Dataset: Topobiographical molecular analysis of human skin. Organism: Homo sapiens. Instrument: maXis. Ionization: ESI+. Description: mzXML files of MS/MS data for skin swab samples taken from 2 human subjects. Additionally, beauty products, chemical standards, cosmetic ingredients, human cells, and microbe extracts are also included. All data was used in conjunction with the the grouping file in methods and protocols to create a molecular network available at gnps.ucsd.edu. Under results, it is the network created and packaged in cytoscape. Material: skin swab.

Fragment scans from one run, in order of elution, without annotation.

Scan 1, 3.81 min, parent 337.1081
# Mass, Abundance
105.031, 2
115.005, 2
143.095, 3
147.118, 2
149.066, 2
153.088, 2
163.092, 3
165.091, 2
181.037, 3
197.075, 2
204.885, 2
214.221, 2
227.172, 2
238.150, 2
240.000, 3
257.978, 2
277.084, 2
301.171, 2
303.240, 2
335.183, 12
335.221, 5
337.106, 100

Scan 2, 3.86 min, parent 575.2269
# Mass, Abundance
91.058, 7
140.081, 7
146.088, 8
155.097, 7
177.107, 7
188.103, 7
210.115, 7
221.082, 8
261.109, 30
262.107, 9
331.064, 8
337.105, 100
338.104, 45
339.113, 7
340.241, 7
358.078, 7
363.221, 9
365.138, 21
385.188, 7
395.978, 7
430.928, 8
490.265, 7

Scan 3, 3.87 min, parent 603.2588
# Mass, Abundance
91.058, 9
111.987, 10
149.063, 10
163.038, 9
168.999, 9
169.098, 9
177.050, 9
179.100, 9
229.100, 9
249.807, 11
253.086, 9
261.087, 9
261.114, 27
291.151, 9
333.107, 10
347.195, 9
365.134, 100
366.137, 23
385.122, 10
393.217, 9
402.832, 14
437.137, 12

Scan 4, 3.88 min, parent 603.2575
# Mass, Abundance
105.071, 7
112.092, 7
130.079, 7
165.104, 8
172.139, 6
231.181, 8
247.087, 7
261.112, 25
318.183, 7
348.033, 6
357.229, 8
359.035, 7
365.138, 100
366.138, 31
376.991, 7
379.260, 8
387.130, 7
499.749, 8
521.189, 7
537.566, 7
557.308, 7
600.527, 8

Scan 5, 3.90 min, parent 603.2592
# Mass, Abundance
105.043, 7
107.084, 6
116.059, 6
155.107, 10
166.094, 6
171.115, 7
203.110, 6
207.034, 6
211.061, 6
213.047, 5
225.088, 6
243.100, 6
253.080, 6
254.287, 6
261.110, 15
262.165, 6
264.074, 6
265.141, 6
304.984, 6
365.135, 100
366.138, 30
367.185, 7

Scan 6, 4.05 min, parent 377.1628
# Mass, Abundance
112.994, 4
122.068, 4
160.992, 6
173.045, 6
179.002, 4
197.011, 13
197.081, 7
215.021, 9
225.097, 5
232.150, 4
249.107, 5
257.024, 4
258.102, 100
259.105, 11
260.098, 4
262.123, 4
277.073, 7
295.086, 8
331.057, 4

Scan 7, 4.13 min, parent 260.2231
# Mass, Abundance
101.059, 18
106.085, 20
115.056, 22
139.073, 22
155.142, 22
160.986, 18
183.103, 17
193.093, 20
199.143, 22
199.168, 100
200.169, 19
204.067, 24
206.154, 17
211.085, 21
235.995, 17
243.176, 12
258.265, 20

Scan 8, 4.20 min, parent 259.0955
# Mass, Abundance
105.037, 11
107.082, 8
109.100, 8
122.105, 8
139.075, 8
147.116, 8
149.139, 11
163.075, 8
164.075, 10
169.082, 9
175.036, 9
178.207, 10
196.074, 8
216.106, 8
220.211, 8
223.174, 8
229.227, 9
235.082, 8
237.062, 8
240.130, 8
257.248, 16
259.096, 100

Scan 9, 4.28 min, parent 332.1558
# Mass, Abundance
105.033, 19
131.053, 6
147.082, 6
149.059, 100
149.100, 6
150.067, 20
151.066, 6
165.127, 7
251.094, 7
261.036, 6
285.147, 7
290.887, 8
313.181, 7
325.786, 9
330.236, 6

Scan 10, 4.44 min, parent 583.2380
# Mass, Abundance
128.064, 10
146.093, 16
157.102, 8
190.118, 8
191.100, 8
233.081, 15
273.146, 8
276.154, 8
287.169, 7
297.201, 9
302.281, 8
311.217, 7
336.684, 10
338.109, 7
399.229, 9
416.174, 9
423.286, 10
465.210, 8
523.218, 16
527.121, 10
581.349, 13
583.230, 100

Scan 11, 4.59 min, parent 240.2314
# Mass, Abundance
105.035, 21
106.042, 6
117.091, 5
123.041, 7
133.064, 6
134.064, 5
144.057, 6
151.141, 6
163.075, 37
164.075, 6
177.163, 5
183.176, 7
190.919, 7
195.051, 8
195.143, 5
238.147, 6
240.233, 100

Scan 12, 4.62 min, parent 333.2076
# Mass, Abundance
105.034, 15
149.060, 100
150.062, 19
175.147, 5
277.120, 4
313.202, 4
313.228, 6
315.123, 10
315.680, 4
316.139, 4
325.133, 4
331.183, 5
333.205, 5

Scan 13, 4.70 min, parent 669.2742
# Mass, Abundance
122.068, 10
129.069, 9
141.068, 9
143.082, 8
145.087, 9
159.120, 9
169.104, 14
183.076, 9
190.101, 10
241.163, 9
257.116, 8
276.945, 9
290.169, 9
318.201, 8
337.106, 9
354.323, 9
370.166, 9
407.202, 10
418.216, 9
437.828, 9
667.318, 13
669.272, 100

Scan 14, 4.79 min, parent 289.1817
# Mass, Abundance
106.091, 77
115.052, 81
118.934, 77
123.120, 100
133.053, 64
134.098, 61
143.109, 81
148.126, 61
157.105, 81
159.082, 74
161.100, 61
191.059, 68
199.107, 71
205.050, 71
210.230, 84
224.173, 64
234.153, 64
246.110, 77
249.154, 74
253.156, 87
259.734, 71
270.164, 81

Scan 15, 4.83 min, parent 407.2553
# Mass, Abundance
105.037, 6
107.086, 7
116.067, 9
119.085, 6
121.040, 18
139.052, 6
150.065, 7
166.084, 6
183.978, 7
216.149, 6
229.148, 6
270.164, 7
271.168, 6
289.150, 8
305.255, 6
331.274, 7
334.252, 7
341.222, 7
349.162, 7
359.242, 7
389.245, 29
407.253, 100

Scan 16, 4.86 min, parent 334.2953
# Mass, Abundance
105.034, 27
107.082, 8
109.067, 8
149.060, 100
150.065, 15
178.988, 7
189.099, 8
219.091, 8
242.056, 8
291.189, 7
301.173, 7
313.117, 7
313.206, 8
315.158, 8
316.286, 26
317.180, 7
317.285, 12
317.726, 10
329.191, 7
332.223, 8
332.317, 12
334.294, 46

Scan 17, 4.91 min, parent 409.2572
# Mass, Abundance
121.068, 9
123.054, 8
134.025, 9
148.089, 7
171.133, 7
187.090, 8
197.117, 7
205.039, 8
223.127, 8
231.169, 8
266.072, 10
271.244, 8
311.049, 9
315.200, 13
323.118, 8
323.228, 8
327.194, 8
329.243, 8
335.209, 9
351.208, 8
368.183, 8
409.256, 100

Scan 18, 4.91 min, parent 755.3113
# Mass, Abundance
117.074, 9
145.059, 8
165.083, 9
167.090, 11
169.108, 9
180.091, 8
195.112, 21
251.113, 9
253.157, 8
254.112, 9
337.205, 8
365.136, 16
374.202, 10
391.229, 8
395.186, 13
453.197, 9
537.271, 8
575.268, 9
639.883, 8
695.899, 11
742.164, 9
755.311, 100

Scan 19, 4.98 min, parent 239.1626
# Mass, Abundance
97.091, 7
105.031, 4
106.038, 11
111.041, 7
115.979, 6
123.113, 6
130.997, 6
145.107, 9
147.128, 7
149.134, 7
151.119, 6
163.075, 41
164.082, 6
165.094, 7
174.062, 8
180.994, 8
219.088, 7
220.108, 6
221.195, 6
229.139, 6
239.161, 100

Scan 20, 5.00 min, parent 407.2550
# Mass, Abundance
109.067, 9
121.038, 7
121.061, 10
189.037, 9
202.986, 7
227.022, 8
288.295, 7
297.126, 7
318.208, 7
325.735, 7
347.110, 8
376.000, 8
389.241, 28
390.244, 7
405.229, 17
407.254, 100

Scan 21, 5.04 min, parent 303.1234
# Mass, Abundance
151.073, 7
204.038, 5
205.039, 6
205.073, 8
220.173, 5
230.055, 8
233.108, 5
241.203, 5
243.102, 7
245.072, 5
251.110, 11
260.212, 6
263.913, 5
281.186, 6
286.277, 5
303.121, 100

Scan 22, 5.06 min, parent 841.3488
# Mass, Abundance
91.056, 11
105.065, 10
115.086, 9
143.088, 11
193.100, 11
194.109, 17
197.137, 9
209.133, 9
235.134, 9
237.166, 11
243.131, 10
261.146, 11
266.030, 9
279.173, 10
407.130, 11
481.222, 15
493.087, 11
538.678, 9
541.244, 16
602.308, 10
734.725, 10
841.345, 100

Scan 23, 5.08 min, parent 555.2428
# Mass, Abundance
117.071, 13
140.019, 7
145.102, 7
155.075, 8
174.140, 9
193.132, 9
207.028, 9
231.100, 9
247.165, 8
267.156, 8
269.149, 8
325.154, 7
337.102, 12
349.206, 8
385.184, 7
416.730, 9
419.189, 8
459.153, 9
486.062, 8
497.166, 8
553.211, 13
555.240, 100

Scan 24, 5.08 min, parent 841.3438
# Mass, Abundance
128.062, 15
131.083, 9
141.073, 9
167.082, 9
211.134, 12
221.138, 9
232.123, 9
253.146, 9
283.150, 9
335.212, 16
387.017, 9
395.112, 9
421.199, 12
481.205, 10
528.135, 9
541.241, 12
593.426, 9
675.806, 10
702.539, 9
727.092, 9
838.402, 15
841.342, 100

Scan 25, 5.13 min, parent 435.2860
# Mass, Abundance
107.085, 6
119.087, 6
121.038, 12
122.070, 6
122.103, 6
125.096, 6
171.102, 6
199.149, 6
219.177, 6
251.164, 7
265.080, 6
273.143, 6
278.061, 6
279.237, 6
341.198, 7
351.100, 6
396.275, 7
415.233, 7
417.269, 17
418.268, 9
432.114, 6
435.285, 100

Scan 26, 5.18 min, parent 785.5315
# Mass, Abundance
120.079, 5
177.052, 4
197.128, 7
247.131, 4
250.150, 4
268.263, 100
269.266, 16
283.157, 5
371.242, 4
371.327, 81
372.330, 25
373.177, 4
373.330, 11
421.251, 4
437.201, 9
438.201, 6
772.569, 4
780.386, 5

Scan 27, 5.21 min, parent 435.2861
# Mass, Abundance
119.086, 9
121.040, 39
135.085, 9
177.163, 11
184.143, 9
185.061, 7
189.026, 7
236.163, 8
246.079, 7
314.047, 7
324.950, 7
351.197, 7
369.192, 12
410.716, 7
416.243, 9
417.276, 28
418.274, 10
419.272, 6
433.260, 6
435.284, 100

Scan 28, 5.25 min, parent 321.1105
# Mass, Abundance
115.050, 3
125.040, 2
127.058, 3
151.080, 2
153.019, 3
161.062, 2
174.051, 3
177.168, 3
179.132, 3
179.150, 2
185.098, 3
241.194, 2
253.830, 3
259.173, 3
269.119, 3
277.084, 3
278.120, 3
299.158, 2
300.153, 3
315.098, 3
319.138, 2
321.109, 100

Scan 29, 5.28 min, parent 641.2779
# Mass, Abundance
103.051, 6
107.088, 7
115.054, 6
116.065, 7
119.085, 9
129.069, 14
131.085, 6
133.101, 6
143.083, 6
199.150, 7
212.134, 6
249.921, 7
331.190, 10
337.107, 8
341.226, 7
369.195, 7
424.129, 6
439.281, 6
534.050, 6
560.249, 6
639.264, 8
641.279, 100

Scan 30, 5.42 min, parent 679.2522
# Mass, Abundance
163.074, 9
172.141, 6
179.092, 5
193.126, 5
245.157, 5
278.164, 5
337.102, 53
337.159, 5
338.107, 16
340.254, 5
346.159, 5
351.126, 5
365.136, 100
366.138, 43
401.126, 5
433.359, 4
487.329, 5
495.089, 5
504.615, 5
564.121, 5
570.162, 5
663.514, 5

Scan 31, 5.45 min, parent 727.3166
# Mass, Abundance
131.084, 12
132.100, 12
135.011, 9
143.084, 11
169.103, 12
183.119, 12
199.126, 9
225.169, 30
277.179, 9
285.182, 14
337.103, 29
338.111, 17
365.993, 10
367.193, 13
395.246, 10
411.233, 29
428.213, 12
431.229, 10
634.337, 10
647.329, 16
689.430, 11
727.316, 100

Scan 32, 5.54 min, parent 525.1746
# Mass, Abundance
105.033, 4
111.978, 5
121.059, 5
149.059, 4
171.094, 5
179.084, 4
197.117, 5
197.187, 5
230.043, 5
313.311, 4
318.140, 5
319.194, 4
323.207, 6
337.279, 5
342.197, 4
365.130, 4
405.130, 4
422.309, 4
459.247, 5
505.339, 5
509.378, 5
525.171, 100

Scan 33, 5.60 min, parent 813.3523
# Mass, Abundance
133.066, 8
141.068, 8
147.121, 13
166.086, 8
171.119, 8
181.106, 8
209.134, 8
213.146, 8
251.178, 18
252.192, 8
270.191, 8
282.926, 8
285.130, 9
347.210, 8
358.954, 8
449.301, 8
507.155, 8
512.731, 8
573.264, 9
732.354, 8
763.356, 8
813.348, 100

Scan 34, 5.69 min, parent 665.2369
# Mass, Abundance
107.086, 8
124.017, 8
145.097, 9
160.117, 10
181.056, 10
199.076, 8
245.107, 9
328.890, 10
333.169, 9
335.172, 8
336.925, 8
337.105, 100
337.166, 9
338.105, 8
351.121, 99
352.122, 53
353.118, 9
355.210, 8
366.144, 10
428.209, 10
621.255, 8
648.876, 8

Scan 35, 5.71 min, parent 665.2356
# Mass, Abundance
129.054, 8
153.091, 7
178.080, 8
197.139, 10
203.144, 9
240.235, 8
250.097, 7
261.110, 7
318.194, 9
322.035, 8
337.105, 100
338.108, 25
339.096, 11
351.121, 90
352.128, 44
352.166, 9
353.032, 8
371.222, 8
393.229, 8
560.773, 11
576.437, 9
630.836, 8

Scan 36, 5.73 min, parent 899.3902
# Mass, Abundance
94.080, 9
113.058, 8
121.035, 9
154.069, 8
157.100, 11
185.142, 8
207.117, 8
277.193, 14
284.131, 9
334.146, 8
376.223, 8
422.335, 9
479.241, 10
539.266, 11
659.305, 8
818.385, 9
819.383, 9
849.347, 11
850.518, 8
896.430, 8
897.377, 11
899.389, 100

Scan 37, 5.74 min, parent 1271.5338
# Mass, Abundance
183.115, 11
292.180, 15
296.295, 14
309.180, 14
470.282, 11
649.349, 12
911.424, 11
912.376, 12
912.413, 14
971.411, 13
1031.448, 19
1032.450, 13
1091.472, 30
1092.461, 29
1151.489, 27
1152.494, 11
1211.514, 29
1212.511, 16
1267.574, 18
1268.581, 16
1269.481, 14
1271.525, 100

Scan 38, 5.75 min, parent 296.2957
# Mass, Abundance
105.032, 3
109.104, 3
131.831, 3
137.064, 3
139.108, 3
147.007, 4
147.113, 3
153.130, 3
220.181, 4
237.046, 3
237.150, 3
237.218, 3
239.043, 3
239.243, 3
252.204, 3
257.247, 6
259.173, 3
262.223, 3
273.100, 3
277.249, 4
294.204, 16
296.295, 100

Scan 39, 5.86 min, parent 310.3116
# Mass, Abundance
107.082, 10
121.066, 8
129.090, 8
139.078, 7
193.986, 9
250.034, 8
261.139, 9
261.165, 7
264.139, 7
277.152, 9
280.297, 20
281.303, 7
282.317, 9
291.202, 7
292.223, 9
292.301, 7
293.204, 7
310.311, 100

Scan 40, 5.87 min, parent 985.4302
# Mass, Abundance
97.068, 9
105.069, 15
131.085, 17
145.102, 9
146.112, 8
149.134, 9
174.106, 10
193.105, 10
208.140, 10
209.131, 13
235.155, 13
304.214, 10
307.148, 9
423.242, 12
425.198, 9
443.274, 9
444.178, 10
473.320, 10
685.313, 18
925.401, 10
943.998, 11
985.427, 100

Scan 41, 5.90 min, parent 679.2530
# Mass, Abundance
317.179, 7
335.187, 4
337.104, 100
338.108, 17
353.202, 7
365.135, 81
366.143, 18
367.140, 5
677.338, 12

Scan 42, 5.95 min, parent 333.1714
# Mass, Abundance
105.035, 15
105.067, 8
106.038, 14
117.070, 6
124.081, 7
125.078, 7
149.060, 100
150.064, 17
151.068, 8
159.117, 8
253.212, 43
254.214, 10
290.212, 7
293.119, 6
313.177, 6
317.116, 6
331.190, 6

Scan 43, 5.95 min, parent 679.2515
# Mass, Abundance
105.034, 6
160.946, 6
161.120, 7
163.069, 6
209.145, 6
218.121, 6
222.106, 6
243.164, 6
253.211, 6
263.145, 6
269.180, 12
287.189, 10
337.105, 100
338.107, 19
355.150, 11
365.133, 59
366.143, 24
367.141, 14
385.153, 7
475.349, 6
579.365, 13
580.360, 13

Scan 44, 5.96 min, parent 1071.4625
# Mass, Abundance
104.067, 8
129.072, 15
157.103, 8
171.118, 9
175.107, 9
206.114, 15
231.148, 9
232.116, 13
248.151, 8
249.164, 9
329.227, 9
345.235, 9
390.246, 8
483.313, 8
509.291, 8
651.310, 8
711.341, 10
771.347, 11
891.387, 11
951.419, 9
1067.512, 15
1071.461, 100

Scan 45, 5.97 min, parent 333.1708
# Mass, Abundance
93.067, 6
100.074, 5
105.034, 24
133.000, 5
149.060, 100
150.061, 16
151.066, 7
153.005, 5
197.190, 5
199.126, 5
226.047, 6
231.163, 5
234.226, 5
253.213, 53
313.258, 5
313.333, 5
313.906, 5
315.281, 6
331.341, 10

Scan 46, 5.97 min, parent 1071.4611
# Mass, Abundance
103.051, 11
109.098, 11
145.102, 10
183.118, 15
193.096, 11
196.147, 11
213.161, 10
221.134, 15
233.135, 11
257.148, 14
330.236, 11
365.206, 11
389.245, 14
450.269, 13
509.298, 11
651.315, 15
652.310, 22
712.336, 21
892.392, 14
1066.483, 11
1068.513, 18
1071.461, 100

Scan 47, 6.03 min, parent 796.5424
# Mass, Abundance
107.086, 7
109.102, 8
114.101, 8
121.068, 14
126.069, 10
135.083, 7
136.116, 7
177.115, 7
219.115, 9
228.983, 8
233.190, 11
273.116, 7
277.216, 7
285.063, 7
365.139, 10
451.331, 13
626.370, 10
742.587, 8
749.473, 8
779.521, 12
780.519, 17
796.542, 100

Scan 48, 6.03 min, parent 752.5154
# Mass, Abundance
103.057, 9
107.049, 8
133.085, 8
135.076, 9
142.166, 8
147.104, 8
167.121, 9
184.078, 7
210.121, 8
223.156, 8
233.190, 13
234.190, 9
362.888, 10
365.130, 13
436.128, 7
514.245, 9
711.964, 10
735.487, 27
736.498, 12
737.459, 8
750.404, 8
752.515, 100

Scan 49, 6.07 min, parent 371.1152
# Mass, Abundance
105.034, 72
106.038, 12
163.075, 100
164.080, 17
165.002, 5
181.016, 5
191.001, 5
210.988, 5
220.995, 6
235.010, 5
253.015, 7
255.008, 4
283.265, 9
284.983, 4
293.032, 7
309.095, 5
310.097, 11
341.033, 6
368.150, 7
369.140, 9
371.115, 55

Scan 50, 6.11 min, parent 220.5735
# Mass, Abundance
104.110, 8
104.921, 10
105.034, 63
106.037, 8
149.008, 8
150.980, 9
160.990, 13
163.076, 44
164.958, 9
170.996, 7
179.000, 27
181.018, 10
197.012, 31
200.057, 28
203.238, 10
209.065, 100
210.028, 7
210.072, 9
215.024, 22
216.022, 7
218.069, 41
219.068, 8

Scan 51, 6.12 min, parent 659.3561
# Mass, Abundance
105.036, 4
164.075, 5
362.127, 15
363.134, 4
365.135, 100
366.139, 20
367.140, 4

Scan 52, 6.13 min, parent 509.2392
# Mass, Abundance
105.034, 12
163.075, 12
362.128, 100
363.128, 12
381.103, 7
399.110, 14
503.139, 14
504.140, 6

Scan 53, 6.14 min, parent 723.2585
# Mass, Abundance
381.110, 100
382.112, 17
383.108, 10
384.112, 5

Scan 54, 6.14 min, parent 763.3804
# Mass, Abundance
105.032, 12
146.981, 6
160.994, 12
163.073, 9
185.126, 6
221.057, 6
269.077, 7
321.145, 11
353.656, 6
362.136, 8
365.133, 31
366.136, 11
381.099, 8
419.068, 9
421.232, 100
422.234, 19
423.088, 9
435.088, 21
436.089, 10
437.088, 19
585.182, 6
761.227, 11

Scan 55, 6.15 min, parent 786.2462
# Mass, Abundance
105.035, 14
160.988, 14
163.074, 19
178.003, 10
196.097, 10
209.125, 12
216.024, 10
259.077, 10
264.158, 10
322.066, 13
351.178, 10
383.002, 10
399.118, 14
418.143, 10
444.095, 97
445.087, 29
446.102, 12
462.105, 100
463.108, 16
464.114, 13
485.132, 9
786.242, 31

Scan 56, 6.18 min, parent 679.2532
# Mass, Abundance
337.106, 35
338.106, 9
365.135, 100
366.139, 23

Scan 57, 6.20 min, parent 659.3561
# Mass, Abundance
95.055, 7
109.044, 5
134.105, 6
143.088, 5
175.136, 6
191.073, 6
223.142, 5
291.973, 5
292.214, 5
297.242, 15
302.268, 8
303.262, 5
317.205, 10
343.165, 6
345.253, 5
356.264, 5
365.137, 100
366.137, 26
367.145, 8
377.198, 10
434.042, 6
471.288, 5

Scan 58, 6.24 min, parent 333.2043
# Mass, Abundance
105.034, 32
111.115, 5
149.060, 100
150.064, 13
151.061, 6
169.129, 5
199.070, 5
205.127, 5
208.183, 5
260.090, 5
291.236, 5
293.208, 5
294.169, 5
295.182, 5
296.191, 5
311.122, 6
319.195, 5
331.277, 5

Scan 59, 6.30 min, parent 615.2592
# Mass, Abundance
133.083, 5
227.200, 57
228.204, 8
301.143, 8
337.106, 100
338.108, 11
339.109, 4
597.421, 13
598.419, 6

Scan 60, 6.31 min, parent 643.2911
# Mass, Abundance
147.121, 7
149.064, 9
153.096, 8
159.120, 7
177.128, 9
185.979, 9
201.129, 7
201.152, 9
231.184, 9
301.132, 11
303.230, 10
349.295, 8
356.913, 8
365.136, 100
366.141, 19
366.183, 8
367.145, 12
444.203, 8
469.309, 7
526.377, 10
625.445, 8
641.405, 10

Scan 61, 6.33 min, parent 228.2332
# Mass, Abundance
97.990, 5
102.092, 7
105.004, 5
112.077, 6
114.098, 5
118.966, 5
126.977, 4
128.107, 5
142.164, 4
145.927, 5
149.061, 4
170.126, 5
181.952, 9
186.950, 4
194.108, 5
195.113, 11
228.233, 100

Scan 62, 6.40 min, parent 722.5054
# Mass, Abundance
113.968, 6
147.086, 7
147.118, 6
163.084, 8
168.106, 9
177.117, 7
181.125, 8
219.159, 7
247.207, 12
261.114, 6
310.190, 6
353.320, 7
365.134, 32
379.150, 42
380.150, 11
485.308, 8
542.279, 7
641.369, 8
705.479, 32
707.466, 8
719.436, 11
722.502, 100

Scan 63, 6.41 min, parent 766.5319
# Mass, Abundance
133.101, 8
177.123, 9
191.095, 9
258.141, 8
271.119, 8
288.164, 9
291.228, 8
294.135, 9
307.181, 11
331.169, 8
351.205, 8
365.141, 9
369.321, 9
386.296, 14
387.263, 9
397.245, 13
471.229, 9
481.383, 9
721.383, 9
749.512, 18
763.326, 10
766.531, 100
